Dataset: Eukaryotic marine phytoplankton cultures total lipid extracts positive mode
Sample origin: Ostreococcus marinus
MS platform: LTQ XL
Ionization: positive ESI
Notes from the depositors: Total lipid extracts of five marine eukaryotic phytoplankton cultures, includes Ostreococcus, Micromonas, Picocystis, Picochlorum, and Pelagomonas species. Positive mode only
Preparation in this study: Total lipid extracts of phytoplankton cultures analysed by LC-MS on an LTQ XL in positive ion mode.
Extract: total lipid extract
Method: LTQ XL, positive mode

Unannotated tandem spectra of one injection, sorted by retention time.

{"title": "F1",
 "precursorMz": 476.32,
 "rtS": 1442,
 "mzs": [143.977, 432.370, 389.193, 200.139, 162.037, 433.414, 145.039, 218.217, 161.104, 390.395, 241.228, 175.108, 147.128],
 "intensities": [100, 81, 26, 25, 14, 9, 6, 6, 3, 2, 2, 2, 1]}

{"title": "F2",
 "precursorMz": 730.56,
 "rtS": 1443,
 "mzs": [713.295, 494.311, 476.301, 503.266, 454.287, 714.305, 472.371, 502.434, 477.296, 236.095, 495.279, 520.372, 504.264, 522.430, 428.300, 446.328, 309.068, 478.302, 343.080, 265.012, 353.189, 455.399, 575.503, 496.482, 482.432, 426.412, 473.448, 415.307],
 "intensities": [100, 55, 48, 38, 27, 18, 17, 14, 13, 13, 12, 12, 11, 9, 7, 5, 5, 5, 4, 4, 4, 4, 3, 3, 3, 3, 3, 3]}

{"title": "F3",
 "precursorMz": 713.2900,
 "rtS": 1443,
 "mzs": [503.223, 669.301, 353.226, 265.073, 415.353, 343.046, 625.285, 309.180, 459.278, 221.082, 397.110, 485.083, 371.196, 441.213, 283.165, 327.152, 355.153, 311.285, 581.442, 298.940, 211.187, 267.200, 695.452, 449.370, 680.197, 218.789, 597.137, 223.249],
 "intensities": [100, 15, 12, 12, 12, 12, 12, 11, 11, 10, 10, 7, 5, 4, 4, 4, 3, 3, 3, 3, 2, 2, 2, 2, 2, 2, 1, 1]}

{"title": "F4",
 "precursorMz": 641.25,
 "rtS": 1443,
 "mzs": [459.181, 315.067, 597.340, 271.182, 265.096, 553.258, 221.085, 309.148, 353.162, 177.077, 371.153, 421.318, 465.363, 397.209, 509.368, 415.215, 377.237, 622.986, 441.221, 227.198, 534.978, 223.094, 446.915, 327.153, 491.017, 267.177, 358.885, 205.008],
 "intensities": [100, 55, 48, 41, 40, 38, 27, 24, 23, 14, 11, 10, 10, 10, 9, 9, 8, 7, 7, 6, 6, 6, 5, 4, 4, 4, 4, 3]}

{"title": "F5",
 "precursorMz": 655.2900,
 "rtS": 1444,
 "mzs": [459.242, 329.011, 285.182, 611.337, 567.256, 220.995, 309.130, 352.978, 265.101, 415.156, 371.274, 523.263, 397.131, 441.179, 391.216, 505.014, 479.268, 241.179, 549.030, 373.020, 435.274, 223.030, 416.949, 602.926, 267.104, 337.227, 239.142, 327.109],
 "intensities": [100, 67, 46, 35, 32, 19, 19, 17, 17, 16, 15, 12, 11, 8, 8, 7, 6, 6, 5, 5, 4, 4, 4, 4, 4, 4, 3, 3]}

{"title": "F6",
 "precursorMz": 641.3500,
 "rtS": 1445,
 "mzs": [459.212, 315.122, 597.308, 271.093, 553.272, 265.044, 221.144, 309.141, 353.125, 371.225, 509.326, 415.275, 177.076, 623.109, 397.180, 421.350, 465.246, 267.160, 441.209, 223.177, 377.209, 535.196, 227.134, 501.439, 283.354, 622.110, 327.198, 490.984],
 "intensities": [100, 70, 53, 49, 47, 32, 28, 26, 22, 16, 15, 15, 13, 11, 11, 10, 9, 8, 8, 7, 7, 6, 6, 6, 5, 4, 4, 3]}

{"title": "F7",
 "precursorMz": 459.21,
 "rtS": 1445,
 "mzs": [371.134, 133.009, 415.217, 176.976, 221.157, 309.067, 327.324, 282.963, 353.276, 264.943, 326.683, 219.103, 174.912, 223.175, 441.126, 239.045, 410.951],
 "intensities": [100, 71, 65, 56, 50, 38, 29, 23, 19, 18, 11, 8, 7, 7, 6, 4, 3]}

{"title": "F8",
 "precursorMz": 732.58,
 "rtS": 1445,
 "mzs": [476.372, 494.358, 456.391, 714.284, 474.406, 495.374, 477.347, 236.122, 504.282, 496.385, 522.382, 454.396, 457.344, 478.425, 475.429, 455.424, 715.369, 473.496, 505.299, 472.418, 503.293, 428.290, 523.367, 497.429, 479.377, 446.373, 498.360, 577.457],
 "intensities": [100, 93, 85, 74, 73, 49, 42, 33, 29, 26, 24, 23, 21, 20, 19, 16, 14, 11, 11, 11, 11, 11, 9, 9, 8, 8, 7, 7]}

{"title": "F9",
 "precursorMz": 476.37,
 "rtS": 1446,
 "mzs": [457.309, 144.070, 432.401, 389.250, 200.097, 433.353, 162.105, 218.255, 390.156, 145.045, 236.154, 237.097, 161.082, 147.075, 173.054, 461.294],
 "intensities": [100, 92, 48, 25, 19, 14, 13, 12, 10, 7, 5, 4, 2, 2, 2, 1]}

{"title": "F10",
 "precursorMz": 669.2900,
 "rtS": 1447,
 "mzs": [459.166, 343.172, 299.155, 625.273, 581.221, 309.124, 265.089, 221.115, 537.310, 353.195, 415.250, 493.306, 255.080, 440.989, 449.351, 371.237, 397.159, 651.186, 474.818, 606.945, 283.127, 519.088, 571.480, 267.099, 223.011, 405.273, 327.089, 211.149],
 "intensities": [100, 70, 54, 41, 40, 38, 33, 25, 24, 20, 15, 12, 11, 11, 8, 7, 7, 6, 4, 4, 4, 4, 4, 4, 3, 3, 3, 3]}

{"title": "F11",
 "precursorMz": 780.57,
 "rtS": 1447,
 "mzs": [476.339, 522.385, 494.322, 504.349, 477.290, 495.333, 503.449, 521.434, 505.432, 236.128, 523.377, 520.312, 502.327, 478.374, 496.321, 529.406, 546.334, 528.342, 692.325, 237.085, 452.349, 450.350, 451.363, 468.385, 763.318, 469.312, 547.425, 761.665],
 "intensities": [100, 89, 85, 84, 53, 44, 35, 32, 27, 25, 23, 21, 19, 14, 13, 5, 5, 5, 5, 4, 4, 4, 4, 4, 3, 3, 3, 3]}

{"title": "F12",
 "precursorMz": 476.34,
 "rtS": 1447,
 "mzs": [144.082, 432.290, 433.391, 200.063, 389.323, 162.109, 145.112, 390.351, 218.150, 241.168, 201.131, 159.110, 161.209, 175.103],
 "intensities": [100, 56, 33, 26, 24, 13, 12, 8, 6, 3, 3, 2, 1, 1]}

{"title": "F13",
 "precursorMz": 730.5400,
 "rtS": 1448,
 "mzs": [713.282, 494.316, 476.295, 454.378, 503.241, 472.308, 236.089, 495.327, 714.393, 477.338, 520.338, 502.299, 575.366, 504.410, 455.325, 428.358, 522.400, 712.627, 473.396, 478.359, 642.490, 343.024, 446.401, 452.312, 496.372, 265.023, 500.435, 521.397],
 "intensities": [100, 81, 70, 44, 41, 29, 22, 20, 19, 19, 18, 16, 14, 11, 10, 8, 7, 7, 7, 6, 6, 6, 5, 5, 5, 5, 5, 4]}

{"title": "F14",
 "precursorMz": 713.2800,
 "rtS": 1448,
 "mzs": [503.307, 353.142, 415.245, 265.110, 309.160, 669.318, 342.927, 625.455, 459.359, 397.240, 371.343, 311.237, 210.813, 283.284, 441.158, 221.223, 581.400, 327.220, 606.718, 493.277, 239.046, 537.731, 267.027, 648.658, 485.127, 607.487, 298.840, 536.908],
 "intensities": [100, 12, 11, 11, 10, 9, 8, 6, 6, 5, 4, 4, 3, 3, 3, 3, 3, 2, 2, 2, 2, 2, 1, 1, 1, 1, 1, 1]}

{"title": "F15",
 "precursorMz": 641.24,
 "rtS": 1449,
 "mzs": [459.201, 315.041, 271.021, 597.219, 553.324, 309.162, 221.069, 265.068, 353.170, 371.112, 415.226, 421.299, 397.179, 177.062, 465.382, 509.216, 223.113, 623.209, 441.183, 227.170, 311.162, 377.250, 239.046, 327.206, 446.953, 535.088, 358.898, 402.836],
 "intensities": [100, 65, 54, 49, 33, 32, 23, 23, 21, 15, 13, 12, 11, 10, 10, 10, 7, 6, 6, 6, 5, 5, 5, 4, 3, 3, 3, 2]}

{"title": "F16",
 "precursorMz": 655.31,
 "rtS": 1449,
 "mzs": [459.274, 329.091, 611.302, 285.047, 567.266, 221.062, 265.096, 309.138, 353.221, 415.176, 435.275, 371.092, 441.318, 327.130, 523.282, 267.208, 549.188, 479.406, 241.253, 391.220, 505.019, 372.996, 461.129, 397.162, 177.051, 283.145, 223.145, 355.355],
 "intensities": [100, 53, 50, 46, 40, 25, 24, 20, 18, 15, 12, 12, 11, 10, 9, 7, 7, 6, 6, 6, 5, 5, 5, 5, 5, 5, 4, 3]}

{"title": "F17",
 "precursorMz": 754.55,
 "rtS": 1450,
 "mzs": [478.392, 476.337, 496.365, 494.372, 477.353, 495.482, 497.365, 236.190, 479.382, 522.399, 523.378, 504.431, 505.361, 448.351, 449.305, 450.307, 667.480, 468.386, 520.343, 506.467, 467.320, 466.304, 502.327, 524.409, 666.663, 237.236, 521.594, 452.367],
 "intensities": [100, 96, 88, 83, 36, 36, 25, 24, 23, 22, 21, 19, 15, 9, 8, 7, 6, 5, 5, 4, 4, 4, 4, 4, 4, 4, 3, 3]}

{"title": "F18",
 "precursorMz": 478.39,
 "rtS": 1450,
 "mzs": [144.049, 434.397, 200.068, 433.376, 435.533, 145.081, 162.054, 391.308, 243.079, 218.017, 390.311, 236.268, 219.199, 392.373, 432.155, 159.196],
 "intensities": [100, 67, 30, 18, 17, 17, 16, 12, 5, 4, 3, 3, 3, 2, 1, 1]}

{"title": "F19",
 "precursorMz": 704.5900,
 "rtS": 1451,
 "mzs": [494.326, 476.272, 428.368, 446.284, 477.286, 495.332, 236.075, 456.334, 474.375, 448.289, 429.351, 466.287, 447.307, 457.341, 449.352, 237.171, 504.298, 686.104, 496.451, 467.345],
 "intensities": [100, 84, 46, 25, 23, 23, 18, 12, 10, 10, 8, 5, 5, 2, 2, 2, 2, 1, 1, 1]}

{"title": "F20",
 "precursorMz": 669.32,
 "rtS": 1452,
 "mzs": [459.229, 343.134, 299.103, 625.271, 265.046, 581.368, 309.117, 255.192, 353.180, 221.067, 415.276, 537.267, 371.138, 449.353, 405.345, 441.186, 493.404, 651.267, 223.189, 563.151, 397.171, 571.467, 519.075, 283.066, 267.146, 475.207, 210.956, 293.021],
 "intensities": [100, 58, 41, 41, 36, 33, 31, 28, 27, 15, 13, 12, 12, 10, 8, 8, 7, 5, 5, 5, 4, 3, 3, 3, 3, 3, 3, 3]}

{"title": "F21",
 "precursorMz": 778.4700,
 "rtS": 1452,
 "mzs": [476.286, 502.310, 520.353, 494.348, 503.319, 236.078, 477.425, 495.339, 521.353, 529.378, 528.309, 448.309, 450.279, 468.357, 691.490, 546.305, 547.337, 449.275, 466.326, 467.347, 690.438, 530.493, 548.340, 692.464, 237.194, 451.362, 469.411, 432.371],
 "intensities": [100, 99, 98, 92, 28, 27, 23, 20, 19, 16, 15, 14, 14, 11, 11, 11, 11, 10, 10, 9, 9, 5, 4, 3, 3, 3, 3, 2]}

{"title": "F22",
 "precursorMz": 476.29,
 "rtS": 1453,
 "mzs": [144.085, 432.352, 200.129, 389.191, 162.127, 433.332, 218.199, 145.067, 390.305, 173.100, 241.186, 146.987, 160.901, 219.018, 457.296, 175.028, 174.123, 348.342, 236.128],
 "intensities": [100, 68, 22, 16, 15, 14, 5, 4, 3, 2, 2, 2, 2, 2, 2, 1, 1, 1, 1]}

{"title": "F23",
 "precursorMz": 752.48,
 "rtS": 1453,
 "mzs": [476.353, 494.325, 522.380, 504.318, 448.280, 477.366, 495.328, 236.126, 466.291, 505.348, 523.396, 449.307, 665.486, 467.407, 521.709, 502.311, 520.325, 666.470, 450.452, 695.407, 237.137, 432.479, 468.356],
 "intensities": [100, 85, 46, 44, 29, 23, 23, 18, 16, 12, 11, 7, 6, 4, 3, 3, 3, 2, 2, 2, 2, 1, 1]}

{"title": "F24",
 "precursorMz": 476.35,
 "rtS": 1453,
 "mzs": [144.081, 432.400, 200.038, 389.174, 433.384, 162.123, 390.341, 145.082, 218.165, 201.032, 157.050, 135.170, 217.203, 341.122],
 "intensities": [100, 60, 24, 23, 18, 11, 6, 4, 4, 2, 2, 1, 1, 1]}

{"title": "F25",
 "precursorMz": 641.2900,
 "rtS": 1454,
 "mzs": [459.189, 315.116, 271.078, 265.108, 597.348, 553.329, 309.116, 221.124, 353.112, 371.247, 177.131, 415.256, 397.064, 421.284, 377.215, 441.218, 509.212, 465.253, 227.195, 622.968, 534.771, 358.749, 204.867, 283.098, 219.091, 223.158, 327.172, 267.084],
 "intensities": [100, 72, 54, 43, 38, 35, 28, 24, 22, 14, 13, 12, 12, 10, 9, 9, 7, 7, 6, 6, 5, 5, 4, 3, 3, 3, 3, 3]}

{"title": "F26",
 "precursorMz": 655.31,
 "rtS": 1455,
 "mzs": [459.238, 329.114, 285.151, 567.297, 611.337, 265.125, 309.013, 221.052, 415.243, 353.192, 371.215, 523.220, 397.242, 327.082, 391.260, 241.139, 441.158, 435.358, 267.207, 636.844, 479.334, 373.126, 223.168, 549.125, 219.075, 355.161, 461.047, 197.136],
 "intensities": [100, 52, 48, 35, 29, 28, 24, 22, 16, 13, 11, 11, 11, 8, 8, 7, 6, 6, 5, 4, 4, 4, 3, 3, 3, 3, 3, 2]}

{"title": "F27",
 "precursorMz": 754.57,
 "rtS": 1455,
 "mzs": [476.331, 478.375, 496.341, 494.320, 477.346, 495.330, 236.135, 497.379, 479.416, 523.376, 522.353, 505.322, 504.332, 449.358, 448.306, 450.314, 466.385, 467.383, 237.230, 468.261, 506.335, 520.280, 667.471, 521.362, 524.425, 502.395, 503.611, 451.327],
 "intensities": [100, 93, 87, 85, 57, 56, 27, 20, 20, 18, 17, 14, 13, 9, 7, 5, 5, 4, 4, 4, 4, 3, 3, 3, 3, 2, 2, 1]}

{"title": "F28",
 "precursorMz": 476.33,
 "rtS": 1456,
 "mzs": [144.078, 432.314, 433.445, 200.131, 389.338, 144.920, 390.195, 162.144, 201.147, 218.067, 159.066, 388.728, 163.067, 258.997, 219.156, 374.367],
 "intensities": [100, 49, 34, 22, 20, 10, 10, 8, 6, 5, 2, 2, 1, 1, 1, 1]}

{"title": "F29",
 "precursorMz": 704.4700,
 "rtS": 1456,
 "mzs": [494.324, 476.294, 428.359, 495.327, 446.323, 477.303, 236.103, 429.432, 474.386, 456.314, 448.304, 447.353, 466.410, 457.418, 237.145, 496.376],
 "intensities": [100, 83, 46, 27, 25, 23, 17, 9, 7, 6, 5, 5, 2, 2, 2, 1]}

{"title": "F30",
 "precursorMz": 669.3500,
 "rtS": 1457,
 "mzs": [459.267, 343.071, 625.277, 581.375, 299.117, 265.128, 309.190, 255.284, 415.270, 221.035, 353.110, 537.115, 397.185, 441.164, 449.313, 371.222, 327.161, 493.330, 387.035, 651.418, 563.290, 223.131, 239.158, 219.051, 405.271, 267.094, 204.987, 337.119],
 "intensities": [100, 63, 45, 45, 33, 28, 26, 25, 18, 18, 16, 15, 12, 11, 10, 9, 9, 7, 7, 7, 6, 6, 5, 5, 4, 4, 3, 3]}

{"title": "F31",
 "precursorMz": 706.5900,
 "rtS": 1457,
 "mzs": [495.335, 477.348, 496.322, 478.311, 428.321, 494.328, 476.424, 429.358, 446.331, 447.342, 236.132, 497.331, 479.341, 475.486, 448.402, 456.390, 430.354, 237.167, 474.416, 457.404, 449.345, 450.444, 467.290, 468.320, 498.344, 466.338, 469.406, 238.125],
 "intensities": [100, 75, 74, 58, 51, 48, 43, 42, 25, 24, 23, 15, 15, 8, 8, 8, 7, 6, 6, 5, 5, 3, 3, 3, 2, 2, 1, 1]}

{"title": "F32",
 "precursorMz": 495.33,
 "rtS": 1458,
 "mzs": [477.311, 478.294, 476.328, 236.069, 237.092],
 "intensities": [100, 50, 44, 11, 4]}

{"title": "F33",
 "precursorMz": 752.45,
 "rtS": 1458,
 "mzs": [476.296, 494.358, 477.306, 495.359, 504.333, 522.372, 236.076, 448.269, 466.310, 523.426, 505.407, 449.377, 520.427, 237.156, 521.460, 665.459, 467.397, 503.278, 502.337, 695.393, 432.376],
 "intensities": [100, 95, 24, 21, 17, 15, 15, 13, 6, 4, 4, 3, 2, 2, 2, 2, 2, 2, 1, 1, 1]}

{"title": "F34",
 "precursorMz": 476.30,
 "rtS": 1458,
 "mzs": [144.082, 432.313, 200.128, 389.195, 433.357, 161.980, 145.110, 218.031, 390.242, 241.137, 159.130, 171.089, 201.129],
 "intensities": [100, 61, 27, 21, 16, 16, 7, 6, 4, 2, 2, 2, 1]}

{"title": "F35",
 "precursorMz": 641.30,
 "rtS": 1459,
 "mzs": [459.228, 315.146, 271.176, 553.341, 265.132, 597.318, 309.125, 221.087, 353.100, 415.295, 421.309, 371.282, 177.076, 397.264, 509.261, 465.332, 377.432, 327.229, 623.132, 535.096, 267.180, 441.077, 491.558, 227.148, 223.195, 447.176, 239.081, 359.197],
 "intensities": [100, 70, 43, 40, 40, 37, 34, 26, 20, 19, 15, 14, 11, 11, 10, 9, 8, 7, 7, 7, 6, 4, 4, 4, 4, 4, 3, 3]}

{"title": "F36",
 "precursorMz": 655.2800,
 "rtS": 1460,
 "mzs": [459.268, 329.106, 611.379, 285.226, 265.118, 309.075, 567.319, 353.046, 221.062, 327.295, 371.329, 397.116, 415.150, 223.125, 267.138, 479.345, 435.200, 283.165, 391.320, 523.445, 549.113, 293.201, 373.137, 460.733, 505.110, 637.125, 585.223, 616.639],
 "intensities": [100, 76, 50, 46, 44, 40, 39, 32, 32, 19, 18, 14, 13, 10, 8, 7, 7, 6, 6, 6, 4, 4, 4, 3, 3, 3, 3, 3]}

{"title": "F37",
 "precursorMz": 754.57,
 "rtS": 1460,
 "mzs": [476.311, 477.323, 494.319, 495.344, 478.365, 496.328, 236.070, 479.441, 497.417, 523.359, 504.332, 505.404, 522.437, 448.415, 237.138, 449.329, 468.298, 450.377, 467.272, 521.751, 524.320, 506.454, 433.381, 466.309, 502.374, 520.403, 667.442],
 "intensities": [100, 89, 84, 82, 65, 61, 20, 13, 13, 10, 8, 8, 7, 5, 4, 4, 3, 3, 3, 3, 2, 2, 2, 2, 2, 1, 1]}

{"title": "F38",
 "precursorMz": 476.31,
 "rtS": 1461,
 "mzs": [143.999, 432.380, 433.421, 200.049, 389.334, 161.945, 390.228, 145.046, 218.052, 201.041, 163.059, 241.249, 171.098],
 "intensities": [100, 56, 23, 23, 16, 12, 10, 9, 6, 3, 1, 1, 1]}

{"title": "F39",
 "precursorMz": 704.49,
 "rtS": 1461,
 "mzs": [494.378, 476.317, 428.359, 446.337, 495.359, 477.333, 236.095, 429.448, 447.300, 456.356, 474.395, 448.302, 466.429, 237.219],
 "intensities": [100, 85, 43, 26, 24, 23, 16, 10, 5, 4, 4, 4, 2, 1]}

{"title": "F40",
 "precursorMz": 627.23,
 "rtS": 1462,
 "mzs": [459.251, 301.179, 257.197, 539.287, 309.133, 353.141, 221.044, 583.361, 265.132, 176.974, 495.327, 415.273, 371.185, 397.151, 451.318, 213.064, 327.144, 440.938, 567.301, 267.116, 477.088, 407.408, 432.861, 311.143, 363.306, 609.208, 283.058, 521.165],
 "intensities": [100, 58, 50, 37, 31, 28, 23, 22, 21, 19, 16, 14, 13, 11, 11, 10, 8, 6, 5, 5, 5, 5, 4, 4, 4, 4, 3, 3]}

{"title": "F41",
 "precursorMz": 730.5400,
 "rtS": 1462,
 "mzs": [713.331, 575.466, 494.297, 476.362, 454.280, 495.309, 477.337, 503.268, 472.362, 236.120, 496.354, 478.327, 452.346, 714.325, 480.379, 471.351, 498.378, 499.405, 453.339, 520.354, 502.468, 470.305, 712.694, 481.406, 455.325, 449.315, 343.080, 497.392],
 "intensities": [100, 69, 57, 51, 33, 32, 30, 28, 19, 16, 14, 12, 12, 12, 12, 11, 11, 11, 10, 9, 9, 8, 8, 8, 8, 7, 6, 6]}

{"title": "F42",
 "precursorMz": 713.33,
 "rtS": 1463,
 "mzs": [503.321, 459.213, 265.029, 625.359, 221.142, 353.172, 343.148, 309.151, 415.172, 669.305, 327.171, 311.124, 298.874, 371.282, 267.033, 397.373, 485.194, 441.032, 283.140, 355.267, 607.148, 211.060, 581.456, 239.161, 449.303, 656.150, 651.588, 597.310],
 "intensities": [100, 16, 14, 13, 13, 12, 12, 11, 10, 8, 7, 6, 5, 4, 4, 4, 3, 3, 3, 3, 3, 3, 2, 2, 2, 2, 2, 2]}

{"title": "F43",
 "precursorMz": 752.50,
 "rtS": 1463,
 "mzs": [476.322, 494.346, 477.411, 495.326, 236.119, 522.384, 504.379, 448.292, 466.403, 520.347, 502.350, 449.435, 505.432, 503.354, 523.416, 432.495, 467.299],
 "intensities": [100, 90, 26, 20, 13, 6, 6, 4, 3, 2, 2, 2, 2, 1, 1, 1, 1]}

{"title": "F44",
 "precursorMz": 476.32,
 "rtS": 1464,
 "mzs": [144.003, 432.309, 200.032, 389.199, 433.388, 162.069, 218.173, 145.062, 390.306, 241.096, 175.101, 200.984, 163.102, 219.042],
 "intensities": [100, 63, 29, 23, 17, 14, 7, 5, 4, 2, 2, 1, 1, 1]}

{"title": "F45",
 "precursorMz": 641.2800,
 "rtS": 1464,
 "mzs": [459.298, 315.096, 271.175, 265.055, 309.122, 597.264, 553.314, 221.050, 509.264, 353.215, 415.251, 177.123, 371.193, 397.152, 465.403, 623.176, 534.972, 421.358, 377.301, 441.189, 227.159, 490.946, 446.954, 311.148, 359.052, 283.114, 267.154, 239.131],
 "intensities": [100, 60, 45, 39, 36, 33, 28, 24, 18, 16, 16, 15, 14, 11, 11, 9, 7, 7, 6, 6, 4, 4, 4, 3, 3, 3, 3, 2]}

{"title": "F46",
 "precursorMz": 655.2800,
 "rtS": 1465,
 "mzs": [459.223, 329.130, 285.151, 567.339, 611.358, 265.126, 353.134, 220.979, 309.124, 441.155, 415.311, 371.303, 435.361, 397.077, 523.246, 391.313, 241.193, 479.320, 327.247, 637.071, 549.149, 223.095, 266.936, 461.286, 635.999, 373.045, 283.132, 372.261],
 "intensities": [100, 62, 57, 47, 39, 26, 23, 23, 22, 14, 13, 12, 12, 12, 11, 11, 10, 10, 9, 8, 5, 5, 4, 4, 3, 3, 2, 2]}

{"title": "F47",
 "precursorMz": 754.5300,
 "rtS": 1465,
 "mzs": [476.312, 494.378, 477.313, 495.330, 478.353, 496.314, 236.125, 522.367, 504.348, 479.441, 497.307, 448.360, 505.396, 523.410, 466.396, 237.199, 450.344, 520.382, 449.361, 503.576, 432.451, 502.410],
 "intensities": [100, 95, 47, 45, 23, 21, 15, 5, 5, 4, 4, 3, 3, 2, 2, 2, 1, 1, 1, 1, 1, 1]}

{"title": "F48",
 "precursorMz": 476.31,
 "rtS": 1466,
 "mzs": [143.986, 432.328, 200.075, 433.438, 389.180, 162.018, 144.994, 390.208, 218.090, 201.092, 161.027],
 "intensities": [100, 48, 24, 22, 21, 11, 10, 8, 6, 3, 1]}

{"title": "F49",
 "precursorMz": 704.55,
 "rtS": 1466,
 "mzs": [494.353, 476.322, 428.352, 495.373, 446.331, 477.375, 236.096, 429.465, 447.371, 474.381, 456.283, 448.458, 237.191, 686.222, 457.452],
 "intensities": [100, 82, 44, 26, 23, 22, 15, 9, 5, 3, 3, 2, 2, 2, 1]}

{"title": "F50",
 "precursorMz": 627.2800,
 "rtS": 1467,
 "mzs": [459.229, 301.135, 257.174, 539.261, 309.105, 265.165, 583.348, 353.109, 221.061, 177.057, 415.243, 495.306, 371.130, 451.237, 213.025, 397.216, 407.335, 441.229, 609.099, 521.066, 477.030, 223.165, 345.069, 267.141, 363.221, 218.943, 565.341, 307.286],
 "intensities": [100, 81, 49, 43, 40, 37, 33, 26, 25, 21, 17, 14, 13, 12, 11, 11, 11, 10, 6, 6, 6, 5, 4, 4, 4, 4, 3, 3]}

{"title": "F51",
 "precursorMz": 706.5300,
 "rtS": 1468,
 "mzs": [495.329, 477.377, 494.382, 496.326, 428.379, 476.410, 429.339, 478.356, 447.347, 446.387, 236.113, 497.348, 479.364, 448.396, 237.149, 430.327, 475.547, 474.417, 456.325, 457.402, 468.448, 449.425, 450.422, 467.535, 459.286, 445.717],
 "intensities": [100, 74, 45, 43, 37, 37, 37, 34, 26, 20, 18, 10, 8, 5, 5, 5, 5, 3, 3, 2, 2, 2, 1, 1, 1, 1]}
